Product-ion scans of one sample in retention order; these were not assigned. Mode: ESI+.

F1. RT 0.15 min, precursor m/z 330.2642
strong (>30%): 91.055 149.022 205.085 313.143
medium (5-30%): 239.072 277.215 295.225 313.225 330.261
weak (<5%): 113.097 167.102

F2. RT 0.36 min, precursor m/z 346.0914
strong (>30%): 136.055
medium (5-30%): 81.030 112.994 181.030 183.025

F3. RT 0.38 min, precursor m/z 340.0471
strong (>30%): 112.897 114.892 176.008 176.063 191.976 208.012 242.001 242.021
medium (5-30%): 177.043 254.853 257.860 257.992 286.772 303.910 340.043
weak (<5%): 165.961

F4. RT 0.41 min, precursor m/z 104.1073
strong (>30%): 58.068 60.084 104.109
medium (5-30%): 59.075

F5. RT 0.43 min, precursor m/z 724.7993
strong (>30%): 234.916 332.894 528.844 626.822 724.795
medium (5-30%): 136.940 430.871

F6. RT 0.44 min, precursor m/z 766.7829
strong (>30%): 292.876 308.849 316.920 332.892 472.853 488.827 570.827 586.804 668.807 766.781
medium (5-30%): 112.895 136.942 210.871 218.941 234.915 334.892 390.850 406.830 414.901 496.900 504.808 512.869 530.841 594.867 610.847 626.825 628.825 668.925

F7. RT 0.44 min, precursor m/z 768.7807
strong (>30%): 292.876 294.872 392.903 490.824 572.833 588.804 670.812 768.783
medium (5-30%): 136.942 218.941 234.916 294.930 308.846 310.847 316.915 318.916 332.893 334.894 392.855 472.852 474.855 488.831 570.829 572.875 594.868 604.775 670.871 708.755

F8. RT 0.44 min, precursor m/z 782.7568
strong (>30%): 234.917 292.877 308.851 332.894 488.831 504.803 586.807 602.779 684.780 782.756
medium (5-30%): 112.896 136.941 210.872 218.941 316.920 390.850 406.827 414.897 430.872 512.873 528.839 610.853

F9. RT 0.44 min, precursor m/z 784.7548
strong (>30%): 294.873 310.847 490.828 506.802 588.805 604.779 686.780 784.757
medium (5-30%): 114.892 136.940 234.918 236.918 292.874 308.851 316.921 332.896 334.894 390.857 392.853 392.908 408.825 414.895 488.827 512.872 528.845 530.844 586.808 602.780

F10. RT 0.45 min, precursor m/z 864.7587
strong (>30%): 292.876 472.852 488.833 570.829 586.806 668.813 766.785 864.763
medium (5-30%): 136.940 234.915 308.852 316.922 332.892 334.894 372.836 390.855 414.891 496.903 504.796 512.866 528.833 528.848 594.866 610.827 626.824 684.783 804.659 834.744

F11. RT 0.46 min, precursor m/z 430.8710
strong (>30%): 136.940 234.917 332.894
medium (5-30%): 430.872

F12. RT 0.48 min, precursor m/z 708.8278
strong (>30%): 234.917 316.921 332.895 414.897 512.872 610.848 708.832
medium (5-30%): 136.941 176.875 218.943 430.883 528.839 528.859
weak (<5%): 626.813

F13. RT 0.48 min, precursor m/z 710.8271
strong (>30%): 176.875 234.916 236.915 332.892 334.891 454.841 514.869 610.858 612.839 650.786 710.819
medium (5-30%): 136.941 138.938 218.944 316.913 316.925 318.919 356.860 372.826 414.888 414.901 416.889 416.908 432.873 512.876 514.821 514.903 552.808

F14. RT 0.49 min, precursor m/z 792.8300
strong (>30%): 218.942 234.917 612.849 694.850 732.760
medium (5-30%): 136.942 176.884 316.923 318.891 318.916 332.898 334.801 334.889 340.891 400.917 416.883 430.877 438.858 496.875 498.889 512.872 594.873 596.872 604.775 634.806 694.802 732.787 732.825

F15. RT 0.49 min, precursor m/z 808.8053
strong (>30%): 234.917 316.919 332.897 334.893 454.836 514.870 612.843 628.822 650.791 710.794 748.746 808.800
medium (5-30%): 136.942 138.937 176.873 236.912 318.925 356.857 414.897 432.854 512.870 514.832 530.841 552.725 552.833 610.839 710.921 748.795

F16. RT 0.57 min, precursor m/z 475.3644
strong (>30%): 376.258 475.362
medium (5-30%): 100.113

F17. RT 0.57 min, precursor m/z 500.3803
strong (>30%): 483.348 500.376
medium (5-30%): 59.051 117.092 175.133 233.174 291.215

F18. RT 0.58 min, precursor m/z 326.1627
strong (>30%): 326.164
medium (5-30%): 242.110 243.087 266.161
weak (<5%): 57.074 59.052 88.073 124.059 133.102 141.026 149.096 159.030 159.038 160.018 195.133 207.148 209.180 210.060 225.078 252.088 308.153 308.246 309.173 309.193 309.224 309.240

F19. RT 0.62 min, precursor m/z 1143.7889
strong (>30%): 376.259 393.286 751.509 768.536
medium (5-30%): 1143.788

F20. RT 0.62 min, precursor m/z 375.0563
strong (>30%): 314.985 315.210
medium (5-30%): 59.064 149.059 158.091 256.972 357.247 358.108
weak (<5%): 277.099

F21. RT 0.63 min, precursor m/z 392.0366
strong (>30%): 113.055 149.025 292.180 302.892 309.908 320.896 320.908 375.234 375.251 376.256
medium (5-30%): 150.024 180.092 195.039 198.126 271.938 332.162 332.216 376.270

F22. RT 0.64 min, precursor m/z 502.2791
strong (>30%): 502.276
medium (5-30%): 88.077 119.085 415.209
weak (<5%): 70.067 135.081 147.076 175.136 218.118 241.146 281.143 309.178 485.307 485.361 500.673

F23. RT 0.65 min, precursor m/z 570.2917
strong (>30%): 195.036 570.285
medium (5-30%): 116.969

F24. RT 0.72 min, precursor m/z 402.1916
strong (>30%): 88.077 402.194
medium (5-30%): 209.126 218.133 275.176 292.204 293.184 302.185 302.202 367.249 376.258
weak (<5%): 279.158 342.204 384.263

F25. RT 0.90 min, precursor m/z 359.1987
strong (>30%): 239.132 299.152 359.201
medium (5-30%): 59.061 136.933 163.074 196.951 239.006 239.093 240.979 256.965 257.143 257.969 298.959 298.998 299.007 299.191 302.195 317.172 324.227 341.175 342.095 342.107
weak (<5%): 98.975 270.237 296.960 298.946 342.266

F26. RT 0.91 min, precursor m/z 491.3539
strong (>30%): 195.034 392.252 491.356
medium (5-30%): 59.062 100.113 116.969 283.099 293.183 308.205 311.194 374.241 374.269 377.320 392.273 432.229

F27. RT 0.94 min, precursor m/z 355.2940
strong (>30%): 59.062 355.291
medium (5-30%): 103.078 131.092 145.100 199.071 254.104 272.121 294.939 337.206 337.238
weak (<5%): 190.910 218.162 250.078 252.091 256.149 263.234 294.918 295.154

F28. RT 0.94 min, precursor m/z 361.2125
strong (>30%): 163.075 164.078
medium (5-30%): 105.034 106.037 240.986 344.156

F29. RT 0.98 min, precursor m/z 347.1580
strong (>30%): 347.158
medium (5-30%): 91.056 198.128 245.010
weak (<5%): 59.061 59.067 79.056 106.061 165.072 181.102 195.035 220.974 227.011 268.928 284.188

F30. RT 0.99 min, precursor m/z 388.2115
strong (>30%): 388.214
medium (5-30%): 129.056 163.074 279.225 353.268 371.314
weak (<5%): 89.057 93.068 111.044 135.114 145.105 149.129 163.150 177.156 191.177 228.197 243.222 261.221 286.919 289.261 335.253 343.152 371.225 371.238 371.281

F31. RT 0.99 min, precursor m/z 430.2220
strong (>30%): 88.076 430.226
medium (5-30%): 70.067 413.212
weak (<5%): 303.227 310.210

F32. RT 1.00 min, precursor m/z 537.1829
strong (>30%): 195.035
medium (5-30%): 116.968 537.183

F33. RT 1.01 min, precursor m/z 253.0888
strong (>30%): 59.063 116.968 195.036
medium (5-30%): 114.952 253.086
weak (<5%): 88.937 134.978

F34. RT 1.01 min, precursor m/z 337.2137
strong (>30%): 337.213
medium (5-30%): 59.061 174.925 201.047 216.942 216.955 277.030 277.959 279.090 295.047
weak (<5%): 107.050 130.894 174.934 175.117 192.934 195.038 219.009 238.104 277.121 277.155 277.169 278.198

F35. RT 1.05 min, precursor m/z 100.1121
strong (>30%): 55.057 83.087 100.114
weak (<5%): 53.041

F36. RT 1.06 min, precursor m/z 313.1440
strong (>30%): 91.055 149.023
medium (5-30%): 193.100 205.082 239.068 295.223 296.197 296.254 313.146
weak (<5%): 151.154

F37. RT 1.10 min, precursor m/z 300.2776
strong (>30%): 58.067 300.279
medium (5-30%): 140.144 209.151 235.167 263.735
weak (<5%): 123.117 261.182 265.215 275.200 283.173

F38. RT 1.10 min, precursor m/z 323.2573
strong (>30%): 171.150 287.244
medium (5-30%): 91.052 98.979 100.076 193.162 202.973 262.978 265.147 305.237 305.250

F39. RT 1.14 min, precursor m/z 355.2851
strong (>30%): 59.063 103.077 136.060 149.023 205.091 255.132 263.240 267.123 338.274
medium (5-30%): 84.094 97.104 133.102 175.142 263.255 281.237

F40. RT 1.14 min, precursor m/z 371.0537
strong (>30%): 59.063 116.969 195.036 353.265 371.051
medium (5-30%): 129.056 134.977 183.137 192.908 232.986 243.093 261.213 268.257 268.942 289.142 300.777 310.989 311.001 329.000 353.048 353.280
weak (<5%): 93.071 355.071

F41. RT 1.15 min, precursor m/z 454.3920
strong (>30%): 365.318 383.329 401.340
medium (5-30%): 127.109 149.022 311.254 312.267 313.268 419.354 437.361 437.396 454.388
weak (<5%): 135.114 175.148 201.161 203.181 215.174 419.232

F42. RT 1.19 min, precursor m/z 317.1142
strong (>30%): 256.967 317.116
medium (5-30%): 196.920 274.976 282.251 300.264
weak (<5%): 58.082 69.073 95.083 98.982 110.106 135.119 136.927 154.933 196.954 214.956 246.227 246.243 254.257 257.027 290.264 293.179

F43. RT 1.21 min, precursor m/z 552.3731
strong (>30%): 184.073 494.327
medium (5-30%): 274.277 552.376

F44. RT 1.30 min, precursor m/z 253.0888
strong (>30%): 59.063 116.968 195.037
medium (5-30%): 134.979 253.092

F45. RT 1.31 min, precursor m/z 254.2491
strong (>30%): 59.064 116.969 195.038 196.039 254.245
medium (5-30%): 60.065 67.054 117.972 134.981 224.236 236.237 237.167
weak (<5%): 57.074 88.940 114.953 134.992

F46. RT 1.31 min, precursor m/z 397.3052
strong (>30%): 59.064 149.023 150.025 256.952 277.030 380.227
medium (5-30%): 98.981 100.109 101.059 116.973 195.040 203.147 216.946 216.965 250.071 277.178 295.045 296.163 337.076 337.098 338.969 344.197 379.258 379.281
weak (<5%): 57.078 113.132 174.923

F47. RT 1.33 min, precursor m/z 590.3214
strong (>30%): 531.249 590.317
medium (5-30%): 407.253 573.393
weak (<5%): 146.983 184.075 247.202 291.243 362.285 385.276 479.179 502.294 510.435 530.323 532.332 532.357

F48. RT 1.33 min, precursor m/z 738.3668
strong (>30%): 544.338
medium (5-30%): 184.074 486.189 526.340
weak (<5%): 738.369

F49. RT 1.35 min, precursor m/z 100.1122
strong (>30%): 55.057 83.087 100.114
weak (<5%): 53.041

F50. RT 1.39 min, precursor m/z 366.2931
strong (>30%): 330.316 366.292
medium (5-30%): 91.056 238.253 279.093 306.132
weak (<5%): 58.067 195.038 240.270 274.226 331.283 348.289 349.270 349.300

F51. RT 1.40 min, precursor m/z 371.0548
strong (>30%): 116.968 195.035 371.053
medium (5-30%): 59.063 134.982 159.016 251.188 252.953 268.265 268.945 310.993 329.011 336.305 355.059
weak (<5%): 118.985 134.993 177.112 353.256 353.274

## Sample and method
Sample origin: Homo sapiens
Material: cultured liver cells
Method: positive mode QTOF
Strain: Huh-7
Project: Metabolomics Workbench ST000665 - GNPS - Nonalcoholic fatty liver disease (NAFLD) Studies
